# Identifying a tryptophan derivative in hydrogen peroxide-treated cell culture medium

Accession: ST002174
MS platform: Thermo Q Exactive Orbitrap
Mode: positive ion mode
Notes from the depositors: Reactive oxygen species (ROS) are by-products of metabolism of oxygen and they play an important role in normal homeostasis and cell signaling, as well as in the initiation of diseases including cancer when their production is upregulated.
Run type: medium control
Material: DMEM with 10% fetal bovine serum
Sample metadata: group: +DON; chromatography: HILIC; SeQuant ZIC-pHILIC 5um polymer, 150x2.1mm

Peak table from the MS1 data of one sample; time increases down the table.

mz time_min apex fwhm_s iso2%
176.8313 25.82 6.1e4 8 -
137.9802 25.82 5.8e4 36 -
176.9164 25.85 4.2e4 8 -
252.0483 25.91 6.5e4 7 -
252.0484 26.00 5.0e4 7 -
139.0501 26.07 4.7e4 19 -
234.8688 26.10 5.2e4 25 -
218.8914 26.10 5.0e4 26 -
266.8648 26.12 8.5e4 19 -
178.9027 26.12 5.0e4 29 -
252.0487 26.12 4.3e4 18 -
202.9176 26.21 5.4e4 25 -
212.1498 26.21 5.3e4 18 -
184.9196 26.26 9.9e4 22 -
218.8950 26.26 5.9e4 29 -
124.0412 26.28 8.0e4 12 -
180.8941 26.28 3.4e4 25 -
250.8910 26.31 5.4e4 26 -
209.0682 26.31 5.1e4 45 -
124.0413 26.38 8.5e4 15 -
168.9458 26.49 9.3e4 76 -
234.9171 26.49 6.9e4 71 -
139.0501 26.51 5.4e4 25 -
185.1268 26.51 4.2e4 126 -
204.9125 26.54 3.0e4 90 -
139.0501 26.59 5.4e4 26 -
124.0413 26.66 1.0e5 18 -
175.1186 26.89 3.7e4 182 -
212.0389 26.96 6.1e4 21 -
124.0413 27.16 1.0e5 25 -
212.0398 27.41 4.8e4 28 -
124.0412 27.65 1.0e5 29 -
212.1505 27.69 7.0e4 62 -
124.0413 27.97 9.5e4 17 -
212.0379 28.13 7.1e4 11 -
124.0412 28.50 9.9e4 39 -
212.0394 29.17 6.7e4 43 -
212.1505 29.22 7.2e4 50 -
212.1487 29.24 4.0e4 15 -
212.1518 29.38 5.5e4 14 -
212.0379 29.56 7.1e4 23 -
